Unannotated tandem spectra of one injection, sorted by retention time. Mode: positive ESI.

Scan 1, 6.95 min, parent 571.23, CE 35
|mz|RA|
|:---|:---|
|185.96|62|
|203.99|792|
|221.86|77|
|350.04|999|
|367.65|106|
|367.94|130|
|406.92|54|
|424.75|225|
|425.03|221|
|552.95|160|

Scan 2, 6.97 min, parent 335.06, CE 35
|mz|RA|
|:---|:---|
|122.91|999|
|123.95|57|

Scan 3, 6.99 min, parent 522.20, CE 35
|mz|RA|
|:---|:---|
|288.73|150|
|306.65|56|
|306.94|44|
|324.83|999|
|342.71|840|
|450.65|43|
|486.53|269|
|486.76|325|
|503.02|45|
|504.64|411|

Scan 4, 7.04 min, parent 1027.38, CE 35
|mz|RA|
|:---|:---|
|527.89|158|
|528.18|164|
|659.99|392|
|673.98|162|
|806.06|999|
|880.56|163|
|880.95|365|
|894.80|179|
|895.10|251|
|1009.12|457|

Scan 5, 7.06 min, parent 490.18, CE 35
|mz|RA|
|:---|:---|
|255.00|161|
|264.87|139|
|322.71|999|
|404.68|114|
|418.47|134|
|418.79|112|
|452.94|929|
|454.51|586|
|470.87|690|
|471.96|141|

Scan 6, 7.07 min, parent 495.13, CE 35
|mz|RA|
|:---|:---|
|244.98|60|
|305.08|453|
|306.13|47|
|332.82|39|
|344.95|197|
|347.01|56|
|435.07|999|
|436.03|118|
|477.04|78|
|477.90|62|

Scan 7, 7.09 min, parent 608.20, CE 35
|mz|RA|
|:---|:---|
|194.97|201|
|264.92|102|
|397.18|852|
|404.61|98|
|404.86|141|
|436.05|137|
|440.64|331|
|448.10|999|
|572.64|222|
|577.17|314|

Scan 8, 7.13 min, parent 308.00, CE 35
|mz|RA|
|:---|:---|
|174.82|121|
|175.02|114|
|201.94|370|
|208.00|101|
|209.00|110|
|244.00|999|
|245.01|291|
|265.90|566|
|279.92|949|
|280.96|139|

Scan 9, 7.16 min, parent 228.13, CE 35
|mz|RA|
|:---|:---|
|169.01|999|
|170.00|87|

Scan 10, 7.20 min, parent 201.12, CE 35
|mz|RA|
|:---|:---|
|115.92|92|
|157.04|999|
|158.00|97|
|182.99|34|

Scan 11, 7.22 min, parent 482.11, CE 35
|mz|RA|
|:---|:---|
|161.92|25|
|179.02|133|
|232.99|25|
|308.01|999|
|308.95|97|
|352.92|510|
|353.96|65|
|406.91|48|
|439.85|22|

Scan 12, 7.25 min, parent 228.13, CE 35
|mz|RA|
|:---|:---|
|169.02|999|
|170.01|88|
|208.97|21|

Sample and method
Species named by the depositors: Lotus japonicus
Instrument: LTQ-FT (Thermo Fisher Scientific)
Run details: tissue: stem; ecotype: MG-20; organism: Lotus japonicus
Title: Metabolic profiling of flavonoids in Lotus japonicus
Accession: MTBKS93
